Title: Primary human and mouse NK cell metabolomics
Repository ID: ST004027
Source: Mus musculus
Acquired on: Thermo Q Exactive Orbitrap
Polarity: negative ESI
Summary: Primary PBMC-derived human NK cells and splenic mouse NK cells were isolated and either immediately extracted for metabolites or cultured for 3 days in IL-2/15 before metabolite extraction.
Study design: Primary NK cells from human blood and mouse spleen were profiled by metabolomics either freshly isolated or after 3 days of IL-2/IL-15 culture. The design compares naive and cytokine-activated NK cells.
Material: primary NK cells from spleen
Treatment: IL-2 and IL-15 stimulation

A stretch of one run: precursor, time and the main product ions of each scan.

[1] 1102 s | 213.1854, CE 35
75.726 16
90.523 18
91.077 29
109.246 20
113.565 21
115.544 19
127.643 22
128.553 22
213.186 100

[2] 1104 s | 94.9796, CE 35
76.969 100
94.980 33

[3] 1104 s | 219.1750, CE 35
51.040 3
57.033 7
80.927 4
87.008 7
91.078 9
127.162 5
127.934 4
182.053 4
219.175 100

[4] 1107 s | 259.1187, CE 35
86.978 36
87.008 100
97.065 60
137.109 38
149.835 40
193.019 32
211.784 34

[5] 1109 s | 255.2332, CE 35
91.078 3
163.161 2
255.233 100

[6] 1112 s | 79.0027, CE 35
60.992 100

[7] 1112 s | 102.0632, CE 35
57.033 8
58.978 3
60.992 36
102.063 100

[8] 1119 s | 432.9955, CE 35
60.992 100

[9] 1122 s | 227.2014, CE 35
91.080 9
117.931 7
200.029 9
227.202 100

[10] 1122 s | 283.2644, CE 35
56.779 8
66.566 9
83.515 10
90.469 10
91.077 20
103.690 10
163.351 12
283.264 100

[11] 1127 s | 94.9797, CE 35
76.969 100
94.980 34

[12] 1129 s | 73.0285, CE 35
51.440 1
67.628 2
73.028 100

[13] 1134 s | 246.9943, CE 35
60.992 100

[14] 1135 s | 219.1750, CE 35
57.033 5
77.062 4
91.078 8
99.116 5
117.958 4
121.854 4
219.176 100

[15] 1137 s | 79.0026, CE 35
60.992 100

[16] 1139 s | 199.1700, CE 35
58.993 11
68.995 14
96.051 4
111.907 5
128.996 41
146.987 6
154.948 5
154.959 33
199.170 100

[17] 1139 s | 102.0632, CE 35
52.601 4
60.992 35
73.028 4
74.446 4
78.497 4
79.199 4
90.203 4
102.063 100

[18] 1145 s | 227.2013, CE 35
58.957 7
84.967 8
227.202 100

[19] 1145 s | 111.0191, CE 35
52.010 5
65.885 6
72.069 5
111.019 100

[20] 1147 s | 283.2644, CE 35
91.077 13
98.671 8
119.439 8
120.466 10
148.288 10
283.264 100

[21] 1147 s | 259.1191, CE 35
87.008 91
91.076 100
175.825 75
216.268 74

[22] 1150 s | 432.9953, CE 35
60.992 100

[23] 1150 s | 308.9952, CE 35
60.992 100

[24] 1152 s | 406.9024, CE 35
116.449 18
150.453 13
154.292 16
211.006 15
274.894 100
292.903 53

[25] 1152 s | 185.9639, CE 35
54.477 66
55.809 79
60.992 90
70.671 85
111.162 90
126.355 100

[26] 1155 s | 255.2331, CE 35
91.076 2
91.081 1
129.861 2
131.879 2
139.071 2
163.159 2
236.910 2
255.233 100

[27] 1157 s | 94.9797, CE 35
76.969 100
94.980 36

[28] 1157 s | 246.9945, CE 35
60.992 100

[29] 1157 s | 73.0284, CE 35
55.627 2
73.028 100

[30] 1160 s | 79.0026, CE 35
60.992 100

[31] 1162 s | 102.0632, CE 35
57.033 4
60.992 35
65.060 3
102.063 100

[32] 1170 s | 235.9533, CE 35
61.987 100
71.342 19
72.209 22
91.078 32
98.599 22
220.148 35

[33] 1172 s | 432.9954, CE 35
60.992 100

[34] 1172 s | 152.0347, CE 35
55.891 13
65.053 14
79.888 16
98.033 15
122.037 37
134.960 22
152.034 100

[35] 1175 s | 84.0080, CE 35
60.460 72
66.971 81
69.443 100

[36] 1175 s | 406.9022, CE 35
91.080 21
99.894 14
144.833 14
192.944 19
274.894 100
288.262 19
292.905 50
352.872 18
367.676 21

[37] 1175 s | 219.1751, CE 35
57.033 5
59.953 4
79.065 4
91.078 5
157.087 5
206.201 5
219.175 100

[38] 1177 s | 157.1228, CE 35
74.946 1
90.970 10
91.077 3
94.979 3
113.060 7
157.123 100

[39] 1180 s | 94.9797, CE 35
76.969 100
94.980 36

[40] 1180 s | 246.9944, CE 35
60.992 100

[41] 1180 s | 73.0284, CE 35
51.551 2
52.487 1
54.554 2
62.400 1
62.923 2
66.867 2
73.028 100

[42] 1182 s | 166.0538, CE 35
68.995 6
79.956 33
80.964 4
122.032 4
166.054 100

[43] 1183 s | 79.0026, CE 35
60.992 100

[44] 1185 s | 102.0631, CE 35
57.033 8
59.024 5
60.992 41
102.063 100

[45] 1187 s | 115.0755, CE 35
59.013 4
71.049 43
91.077 5
97.028 7
115.075 100

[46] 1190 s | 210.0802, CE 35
67.079 5
91.077 9
129.133 6
166.054 100

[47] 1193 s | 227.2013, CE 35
64.011 7
73.028 9
89.003 8
91.075 10
94.893 7
149.081 8
160.873 8
227.202 100

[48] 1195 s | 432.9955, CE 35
60.992 100
91.077 4

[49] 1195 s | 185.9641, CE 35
60.992 100
86.879 47
91.078 61
125.096 48

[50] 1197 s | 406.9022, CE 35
87.874 16
91.079 19
116.986 14
152.876 15
274.894 100
292.904 77

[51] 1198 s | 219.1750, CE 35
52.061 5
60.072 5
86.879 5
87.008 8
121.087 7
133.904 6
201.113 9
219.176 100

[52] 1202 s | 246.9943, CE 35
60.992 100

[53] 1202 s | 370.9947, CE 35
60.992 100

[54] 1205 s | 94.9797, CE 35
76.969 100
94.980 38

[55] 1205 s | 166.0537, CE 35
68.995 8
79.956 37
80.964 3
122.032 4
166.054 100

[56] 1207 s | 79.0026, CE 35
60.992 100

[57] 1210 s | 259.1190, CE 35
78.002 37
87.008 100
97.029 47
155.872 46
259.119 70

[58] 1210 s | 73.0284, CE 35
53.923 1
54.986 2
64.976 1
69.633 1
70.192 2
71.323 1
73.028 100

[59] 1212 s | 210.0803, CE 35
51.339 5
79.956 9
91.075 10
91.581 6
97.277 6
136.453 5
166.054 100

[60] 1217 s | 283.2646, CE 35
59.389 10
59.987 8
62.281 8
71.422 8
73.293 8
81.502 8
119.556 11
169.397 10
210.865 9
283.264 100

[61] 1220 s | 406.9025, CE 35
91.077 20
202.895 12
232.251 16
274.894 100
292.905 71
394.784 14

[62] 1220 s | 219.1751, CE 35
56.906 3
56.948 3
57.034 4
117.160 4
133.105 4
143.131 4
148.859 4
155.033 5
201.113 9
219.176 100

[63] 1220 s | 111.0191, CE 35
61.302 6
61.804 5
85.111 5
105.667 7
111.019 100

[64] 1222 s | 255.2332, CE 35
65.105 1
79.540 1
89.397 1
255.233 100

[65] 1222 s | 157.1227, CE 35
86.891 2
90.970 7
94.980 2
100.924 2
113.060 7
157.123 100

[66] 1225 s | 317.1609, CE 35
55.003 59
55.909 50
77.907 58
87.008 100
113.060 76
213.053 64
216.225 66

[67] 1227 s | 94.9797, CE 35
76.969 100
94.980 38

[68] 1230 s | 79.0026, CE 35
60.992 100

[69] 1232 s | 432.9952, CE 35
60.992 100
91.075 4
215.210 4

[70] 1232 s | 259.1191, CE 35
59.013 28
59.928 27
69.993 32
87.008 100
89.862 31
91.077 54
92.931 34
136.030 30
259.120 55

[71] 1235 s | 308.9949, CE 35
60.992 100
91.079 4

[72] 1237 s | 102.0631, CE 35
57.033 11
60.992 30
91.075 4
102.063 100

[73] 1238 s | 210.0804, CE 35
52.941 5
79.956 10
108.116 7
166.054 100

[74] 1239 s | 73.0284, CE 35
52.564 1
63.959 1
71.518 2
73.028 100

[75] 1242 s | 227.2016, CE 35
52.107 6
76.146 7
91.075 9
102.727 7
151.633 7
227.201 100

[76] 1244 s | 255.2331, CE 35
87.069 2
255.233 100

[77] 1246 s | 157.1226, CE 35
90.970 8
94.979 2
113.060 6
131.943 1
157.123 100

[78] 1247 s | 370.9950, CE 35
60.992 100
91.080 4

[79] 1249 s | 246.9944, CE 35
60.992 100

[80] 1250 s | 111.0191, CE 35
62.692 5
63.090 5
77.349 5
95.632 6
111.019 100

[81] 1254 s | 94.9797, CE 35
76.969 100
94.980 34

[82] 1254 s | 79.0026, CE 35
60.992 100

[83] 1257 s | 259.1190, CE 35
61.131 47
61.349 47
62.682 50
68.163 45
69.588 49
87.008 100
91.076 78
133.775 59
183.081 59

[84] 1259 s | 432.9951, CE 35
60.992 100

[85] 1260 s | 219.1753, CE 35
61.962 4
87.008 7
91.077 7
185.023 6
219.175 100

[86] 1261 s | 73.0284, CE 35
57.016 2
63.279 1
64.479 2
73.028 100

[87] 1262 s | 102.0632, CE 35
57.034 8
60.992 31
73.029 5
89.099 4
102.063 100

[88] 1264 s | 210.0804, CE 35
79.956 8
91.074 12
91.080 13
166.054 100

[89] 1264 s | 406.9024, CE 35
65.945 11
91.076 16
187.187 12
208.806 12
274.894 100
292.905 39
347.143 13

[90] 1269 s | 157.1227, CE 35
90.970 8
91.079 3
113.060 6
157.123 100

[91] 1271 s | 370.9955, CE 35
60.992 100
